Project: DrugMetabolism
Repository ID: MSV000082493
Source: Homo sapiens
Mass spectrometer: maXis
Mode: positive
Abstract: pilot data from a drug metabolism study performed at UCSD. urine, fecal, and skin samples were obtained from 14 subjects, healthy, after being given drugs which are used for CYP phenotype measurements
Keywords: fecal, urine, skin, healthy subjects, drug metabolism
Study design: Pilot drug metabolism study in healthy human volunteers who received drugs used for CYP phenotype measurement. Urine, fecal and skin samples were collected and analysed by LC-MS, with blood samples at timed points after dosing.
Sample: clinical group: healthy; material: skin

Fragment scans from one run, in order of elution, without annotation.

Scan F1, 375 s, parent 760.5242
strong (>30%): 108.082 117.087 137.104 166.124 175.130 204.153 233.174 262.196
medium (5-30%): 87.038 99.076 115.070 157.122 200.120 291.216

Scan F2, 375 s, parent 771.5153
strong (>30%): 175.131 186.123 244.165 273.186 447.297 771.517
medium (5-30%): 117.088 157.100 215.143 233.174 563.377 621.418 679.462 737.500

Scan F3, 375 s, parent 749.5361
strong (>30%): 87.038 101.092 108.082 115.073 117.087 137.104 157.122 175.132 195.150 203.129 233.174 291.220 669.517 745.508

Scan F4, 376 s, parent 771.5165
strong (>30%): 771.515
medium (5-30%): 117.087 157.114 175.131 186.123 215.144 233.176 244.165 273.184 389.253 447.293 505.335 679.458 691.497

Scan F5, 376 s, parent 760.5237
strong (>30%): 99.076 115.072 117.087 137.105 157.120 175.130 200.120 204.151 229.144 233.174 291.220
medium (5-30%): 87.039 108.081 262.195

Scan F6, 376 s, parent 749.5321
strong (>30%): 87.038 108.080 115.071 117.087 137.106 175.130 233.173 291.219 669.518
medium (5-30%): 99.076 195.149 253.199 745.512 749.529

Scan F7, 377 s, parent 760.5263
strong (>30%): 99.077 108.081 115.072 117.087 137.105 157.120 175.131 200.118 204.153 229.139 233.176 291.215
medium (5-30%): 101.092 166.124

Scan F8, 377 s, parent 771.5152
strong (>30%): 771.514
medium (5-30%): 87.040 115.071 117.087 157.117 175.132 186.124 215.143 233.171 273.189 389.256 563.375 621.422 691.498

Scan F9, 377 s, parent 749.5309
strong (>30%): 87.040 99.076 175.132 233.174 745.852
medium (5-30%): 108.083 115.071 117.088 137.103 166.130 186.122 195.155 224.170 234.179

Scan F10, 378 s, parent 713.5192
strong (>30%): 713.519
medium (5-30%): 711.565
weak (<5%): 95.081 113.059 186.130 255.203 309.275 371.342 373.231 567.458 676.417 678.790 709.999 711.432

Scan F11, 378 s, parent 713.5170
strong (>30%): 713.518
medium (5-30%): 711.576
weak (<5%): 111.079 137.100 163.105 173.117 213.177 253.847 337.111 425.262 551.249 567.468 676.436 709.557

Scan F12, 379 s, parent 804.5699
strong (>30%): 101.091 115.071 117.086 175.129 186.122 215.148 233.176 244.166 273.186 302.207 447.291 563.375 679.464
medium (5-30%): 243.155

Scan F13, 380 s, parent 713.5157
strong (>30%): 713.518
medium (5-30%): 567.462 711.591
weak (<5%): 117.090 233.184 266.197 299.179 311.232 337.103 366.140 526.421 569.479 672.022 711.535

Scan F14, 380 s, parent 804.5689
strong (>30%): 101.090 115.071 117.089 175.133 186.124 215.145 233.173 244.166 273.189 302.207 447.294 505.340 679.459 801.037

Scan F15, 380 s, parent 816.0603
strong (>30%): 816.061
medium (5-30%): 813.084 813.577 814.556
weak (<5%): 101.094 117.085 157.117 175.126 186.119 467.310 563.389 621.411 652.597 814.062

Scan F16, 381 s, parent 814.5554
strong (>30%): 814.557
medium (5-30%): 99.075 115.073 117.088 175.131 186.122 273.183 302.205 331.222 365.130 679.461 737.506 811.638 812.569

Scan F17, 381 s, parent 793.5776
strong (>30%): 99.076 108.082 115.072 117.088 137.104 166.124 175.131 233.174 262.196 291.218
medium (5-30%): 157.119 204.153 224.170 234.177

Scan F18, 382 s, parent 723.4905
strong (>30%): 607.391 663.454 664.457 685.435
medium (5-30%): 383.141 439.202 495.268 496.273 551.330 552.328 608.389 609.401 665.459 686.434

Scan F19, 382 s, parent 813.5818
strong (>30%): 186.120 215.145 244.165 302.207 389.248 505.343 621.420 679.464 813.585
medium (5-30%): 87.038 157.123 447.295 563.377 812.071

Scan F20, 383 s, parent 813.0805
strong (>30%): 117.089 186.122 233.174 273.186 813.081
medium (5-30%): 157.101 175.128 177.114 447.298 505.347 506.338 679.451 795.555 805.577

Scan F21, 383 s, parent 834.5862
strong (>30%): 117.087 173.078 175.131 302.208 621.409
medium (5-30%): 99.078 185.114 215.142 244.163 273.192 313.197 331.227 563.370 795.543

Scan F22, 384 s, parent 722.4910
strong (>30%): 551.327 607.391 663.454 664.459
medium (5-30%): 439.204 495.264 496.268 552.331 608.393 665.462 685.440
weak (<5%): 383.145 553.326 686.439

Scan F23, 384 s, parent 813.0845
strong (>30%): 175.133 215.143 679.469 813.083
medium (5-30%): 101.092 117.090 445.279 447.288 505.331 563.375 621.420 737.509 738.504 795.534

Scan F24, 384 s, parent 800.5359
strong (>30%): 186.122 215.147 244.164 273.186 447.290 505.336 800.535
medium (5-30%): 117.086 157.102 175.133 233.173 302.209 621.418 737.504

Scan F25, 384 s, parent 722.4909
strong (>30%): 607.392 663.455 664.459
medium (5-30%): 439.204 495.266 496.270 551.329 552.331 608.396 665.460 685.435
weak (<5%): 117.086 175.133 686.436

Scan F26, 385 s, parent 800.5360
strong (>30%): 186.122 215.144 800.536
medium (5-30%): 117.088 175.131 244.165 273.187 331.225 447.294 505.337 563.375 621.419 679.458 737.503

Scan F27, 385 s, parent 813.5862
strong (>30%): 175.132 233.175 331.727 447.293 505.334 563.377 652.597 813.578
medium (5-30%): 273.185 302.207 448.298 621.422 679.468 805.065

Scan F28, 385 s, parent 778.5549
strong (>30%): 87.039 117.087 137.103 175.130 233.173 262.199 291.218 337.104
medium (5-30%): 99.076 157.118 176.135 195.145 407.304 663.450

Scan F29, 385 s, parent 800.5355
strong (>30%): 175.132 186.121 215.144 563.379 800.534
medium (5-30%): 157.101 233.176 244.164 389.251 447.292 505.334 621.415 679.450 795.548

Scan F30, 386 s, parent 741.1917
strong (>30%): 167.053 299.063 301.059 359.032 429.087 503.109 504.102
medium (5-30%): 239.093 281.047 300.065 355.071 415.032 416.038 430.089

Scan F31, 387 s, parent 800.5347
strong (>30%): 117.087 175.130 186.120 273.185 800.539
medium (5-30%): 206.136 233.175 244.163 389.249 447.291 505.336 563.382 621.417 679.456

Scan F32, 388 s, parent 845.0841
strong (>30%): 843.577 845.081
medium (5-30%): 117.084 215.157 505.340 564.385 841.620 842.109 842.615
weak (<5%): 136.046 180.110 330.720 818.399 843.268

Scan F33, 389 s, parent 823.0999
strong (>30%): 99.076 108.082 117.086 157.120 166.126 175.130 195.147 233.172 262.198 291.218
medium (5-30%): 87.039 101.090 137.103 349.275

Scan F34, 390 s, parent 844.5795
strong (>30%): 844.580
medium (5-30%): 842.598
weak (<5%): 215.144 337.105 389.265 505.337 563.379 621.412 795.544 835.545 841.582 841.628 842.100 842.253

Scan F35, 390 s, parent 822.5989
strong (>30%): 108.080 117.088 137.105 175.130 204.155 233.174 262.195 291.217
medium (5-30%): 115.071 157.120 159.135 166.124 320.239 349.259

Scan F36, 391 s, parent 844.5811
strong (>30%): 844.580
medium (5-30%): 842.598
weak (<5%): 99.074 157.103 175.130 215.146 244.162 360.248 505.336 737.502 840.559 841.077 841.586 842.099

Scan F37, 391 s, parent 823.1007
strong (>30%): 99.075 108.083 117.088 137.103 166.126 175.132 204.153 233.174 262.195 291.218
medium (5-30%): 101.091 115.069 195.151 349.254

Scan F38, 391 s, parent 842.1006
strong (>30%): 81.030 117.089 186.121 206.139 215.142 302.212 337.109 447.298 505.339 563.361 679.480 795.545 834.092 842.090

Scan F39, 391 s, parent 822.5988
strong (>30%): 99.075 101.092 108.082 115.072 117.088 137.104 166.125 175.131 204.153 233.174 262.196 291.217
medium (5-30%): 157.119 320.234

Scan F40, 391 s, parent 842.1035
strong (>30%): 117.088 389.250 679.465 842.107
medium (5-30%): 157.105 302.210 365.140 447.284 505.350 563.373 621.424 677.428 737.498 833.594

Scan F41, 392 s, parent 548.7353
strong (>30%): 87.040 108.083 117.086 137.103 175.131
medium (5-30%): 99.076 101.089 115.069 166.126 204.151 233.159 291.215 425.306 433.263

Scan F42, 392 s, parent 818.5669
strong (>30%): 108.083 115.073 117.086 137.104 175.131 195.147 204.154 233.174 291.217 816.067
medium (5-30%): 87.039 99.074 157.123 166.125

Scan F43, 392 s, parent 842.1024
strong (>30%): 842.100
medium (5-30%): 117.084 186.121 215.144 244.164 273.186 302.208 389.259 447.293 505.337 563.377 621.425 679.467 839.652

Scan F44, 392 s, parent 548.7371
strong (>30%): 108.082 117.087 137.101 175.132 233.176
medium (5-30%): 87.040 99.073 115.067 157.119 166.126 224.176 291.207 337.096 509.258

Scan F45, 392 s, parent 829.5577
strong (>30%): 186.124 273.185 829.557
medium (5-30%): 157.119 175.132 215.144 244.165 302.208 389.256 447.296 505.342 563.377 621.417 679.459

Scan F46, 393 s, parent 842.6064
strong (>30%): 842.606
medium (5-30%): 157.104 175.129 186.122 244.167 273.184 389.255 505.334 621.423 679.469 737.501 833.595 839.654 841.102

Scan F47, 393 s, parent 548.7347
strong (>30%): 108.082 117.087 175.132
medium (5-30%): 87.041 99.075 101.092 115.074 137.107 166.127 204.151 233.173 298.344 309.229 337.104

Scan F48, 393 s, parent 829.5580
strong (>30%): 117.087 175.131 186.124 215.144 244.165 273.188 447.293 505.333 563.377 621.418 679.464 829.556
medium (5-30%): 157.121 737.499

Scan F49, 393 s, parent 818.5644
strong (>30%): 115.070 117.087 137.104 157.121 166.126 175.132 204.153 233.175 262.194 291.216
medium (5-30%): 99.075 101.092 108.082 195.147

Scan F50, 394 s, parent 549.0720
strong (>30%): 99.077 108.082 115.070 117.087 137.105 175.132 233.174
medium (5-30%): 87.037 118.091 157.119 166.127 291.211 337.109 425.314

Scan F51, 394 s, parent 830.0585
strong (>30%): 117.087 175.132 186.122 215.145 244.166 273.188 447.295 505.338 563.376 621.417 679.458 737.503 795.543 830.063

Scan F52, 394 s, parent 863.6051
strong (>30%): 157.101 175.134 244.162 273.188 447.296
medium (5-30%): 117.087 215.149 233.175 505.337 621.420 737.518 795.545 833.605 834.586

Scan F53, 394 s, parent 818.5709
strong (>30%): 108.081 117.087 137.106 157.121 166.126 175.131 204.153 233.175 262.195 291.216
medium (5-30%): 99.076 101.092 115.072 349.257

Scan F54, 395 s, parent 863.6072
strong (>30%): 115.072 117.086 186.123 215.143 233.174 244.165 273.186 302.206 302.708 331.223 447.307 505.336 737.501 834.091

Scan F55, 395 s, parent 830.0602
strong (>30%): 175.132 186.123 215.143 244.166 273.186 302.210 389.250 447.295 505.336 563.379 621.421 679.458 795.542 830.059

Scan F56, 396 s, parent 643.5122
strong (>30%): 643.514
medium (5-30%): 337.098 641.498
weak (<5%): 85.096 233.169 255.159 320.181 328.206 338.103 391.397 395.345 524.405 602.821 637.986

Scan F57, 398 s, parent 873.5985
strong (>30%): 873.602
medium (5-30%): 99.077 206.145 247.825 351.223 375.933 381.230 462.808 794.064 818.864 870.132 870.659 871.611 871.718

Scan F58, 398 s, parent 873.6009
strong (>30%): 873.604
medium (5-30%): 115.072 233.183 389.252 505.436 738.511 748.791 795.545 865.074 870.077 870.615 871.127 871.595 871.637

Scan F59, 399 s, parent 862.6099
strong (>30%): 117.088 175.129 186.122 214.132 215.146 244.166 273.183 330.221 331.230 360.252 561.364 858.563 859.075 860.073

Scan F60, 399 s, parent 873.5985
strong (>30%): 873.600
medium (5-30%): 871.610
weak (<5%): 233.169 273.184 329.198 377.193 383.238 389.251 679.505 822.229 853.579 869.653 870.627 871.120

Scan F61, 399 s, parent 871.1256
strong (>30%): 87.039 115.071 157.121 186.119 214.135 227.194 291.217 563.380 645.546 677.444 679.451 862.620 867.627 871.117

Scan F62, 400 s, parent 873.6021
strong (>30%): 873.600
medium (5-30%): 871.129 871.624
weak (<5%): 206.142 214.139 233.176 244.166 264.183 302.201 389.253 679.448 737.490 870.101 870.620

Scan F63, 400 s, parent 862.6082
strong (>30%): 115.071 117.087 175.131 185.114 215.147 233.173 244.168 273.184 302.207 331.231 795.546 858.574 859.078 859.572

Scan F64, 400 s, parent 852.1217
strong (>30%): 115.072 117.086 157.120 175.133 204.153 233.173 262.195 291.216
medium (5-30%): 101.092 108.080 137.104 166.123 273.201 407.302

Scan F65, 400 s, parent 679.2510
strong (>30%): 337.106 365.135
medium (5-30%): 338.104 366.140 367.141
weak (<5%): 108.091 603.437 676.444 677.454

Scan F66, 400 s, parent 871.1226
strong (>30%): 87.037 117.089 206.140 301.199 302.204 445.278 447.289 563.375 679.464 737.491 853.565 868.055 871.120
medium (5-30%): 778.081

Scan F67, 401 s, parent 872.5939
strong (>30%): 872.597
medium (5-30%): 186.124 215.139 863.108 870.111 870.616
weak (<5%): 273.182 302.205 619.402 621.412 795.560 853.576 863.621 869.628

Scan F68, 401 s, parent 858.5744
strong (>30%): 99.076 117.087 175.131 186.120 233.174 244.164 563.383 621.420 679.460 795.541 858.580
medium (5-30%): 157.120 185.116 273.185

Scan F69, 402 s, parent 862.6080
strong (>30%): 117.087 175.130 186.122 215.144 244.164 273.187 302.211 331.231 447.296 621.419 858.569 859.079 859.578
medium (5-30%): 233.177

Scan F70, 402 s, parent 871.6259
strong (>30%): 117.088 505.335 737.505 871.630
medium (5-30%): 115.071 157.120 206.140 273.191 331.731 563.375 621.430 679.456 795.537 869.652

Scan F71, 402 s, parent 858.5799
strong (>30%): 175.132 244.166 273.189 858.574
medium (5-30%): 99.075 101.092 186.122 233.175 302.206 389.250 505.340 563.379 621.414 679.462

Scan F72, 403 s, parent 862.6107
strong (>30%): 99.076 117.087 175.132 186.123 215.145 244.164 273.187 302.208 505.337 563.382 737.499 858.580 859.082 859.584

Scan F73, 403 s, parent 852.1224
strong (>30%): 108.082 115.072 117.088 157.120 166.126 175.130 204.152 233.173
medium (5-30%): 99.076 101.093 137.104 262.196 291.219 349.254

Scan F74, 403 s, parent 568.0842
strong (>30%): 87.038 108.083 115.072 117.085 137.103 166.125 175.130 195.146 233.175
medium (5-30%): 99.076 118.092 157.124 367.267 565.555

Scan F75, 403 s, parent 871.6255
strong (>30%): 87.040 186.127 206.135 331.229 505.330 563.371 621.416 679.466 795.539 870.112 871.622
medium (5-30%): 215.144 244.168 302.205

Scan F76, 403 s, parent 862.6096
strong (>30%): 117.088 175.131 186.122 215.145 244.165 273.186 302.207 331.231 447.292 563.377 621.417 858.576 859.081 859.583

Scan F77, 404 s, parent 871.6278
strong (>30%): 215.141 244.166 563.375 621.415 679.462 737.499 871.625
medium (5-30%): 99.075 186.120 233.174 447.290 505.338 795.537 853.584

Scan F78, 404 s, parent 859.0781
strong (>30%): 175.131 273.186 331.230 389.252 447.293 505.335 563.379 621.416 679.455 737.501 859.078
medium (5-30%): 117.089 186.121 302.209

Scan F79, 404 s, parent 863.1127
strong (>30%): 117.086 175.130 186.122 215.144 244.165 273.187 302.208 331.227 447.295 505.338 621.419 737.500 859.079 859.583

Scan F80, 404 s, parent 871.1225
strong (>30%): 175.128 186.124 447.301 505.336 563.373 795.546 853.586 871.124
medium (5-30%): 233.173 302.210 389.249 621.413 679.464 737.510

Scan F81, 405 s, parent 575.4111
strong (>30%): 81.027 108.081 117.085 137.102 157.119 166.129 175.132 186.120 195.149 195.801 264.179 411.363 412.361
medium (5-30%): 215.149

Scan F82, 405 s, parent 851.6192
strong (>30%): 99.075 108.082 115.073 117.087 137.104 166.126 175.132 204.153 233.174 262.197 291.216
medium (5-30%): 101.092 157.119 320.238

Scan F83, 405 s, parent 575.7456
strong (>30%): 101.091 108.082 117.087 166.125 175.131 215.148 233.178 337.105
medium (5-30%): 137.105 195.149 196.140 244.170 447.294 506.340

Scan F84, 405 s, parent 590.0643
strong (>30%): 590.067
medium (5-30%): 117.086 155.076 193.773 204.095 232.113 233.176 249.055 357.202 425.319
weak (<5%): 99.074 214.122 290.152 501.346

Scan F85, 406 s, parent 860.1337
strong (>30%): 117.087 175.131 186.122 215.144 244.167 273.187 302.208 331.227 447.295 505.336 563.377 621.420 679.459 858.577

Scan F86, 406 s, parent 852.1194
strong (>30%): 108.082 117.088 137.103 175.131 204.153 233.175 262.195 291.216
medium (5-30%): 99.076 101.091 115.072 157.120 166.126 349.260

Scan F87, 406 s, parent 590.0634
strong (>30%): 590.065
medium (5-30%): 115.068 117.089 186.123 329.175
weak (<5%): 137.104 157.121 175.068 194.101 195.102 203.096 233.115 261.137 292.150

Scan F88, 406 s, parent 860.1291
strong (>30%): 117.087 175.131 186.122 215.143 244.166 273.187 302.208 447.293 505.341 563.378 621.421 679.464 737.498 858.582

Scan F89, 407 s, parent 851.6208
strong (>30%): 117.088 137.104 166.126 175.130 204.153 233.174 262.197 291.216
medium (5-30%): 87.040 99.077 101.091 115.071 157.121 349.258

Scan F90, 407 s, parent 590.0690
strong (>30%): 590.065
medium (5-30%): 99.076 193.105 193.769 221.780 233.177 261.139 262.135 273.192 290.155 299.174 331.215 357.209 481.253

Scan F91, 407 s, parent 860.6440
strong (>30%): 117.087 175.131 186.122 215.144 233.173 244.165 273.185 302.208 447.298 563.381 621.419 679.459 795.546 858.581
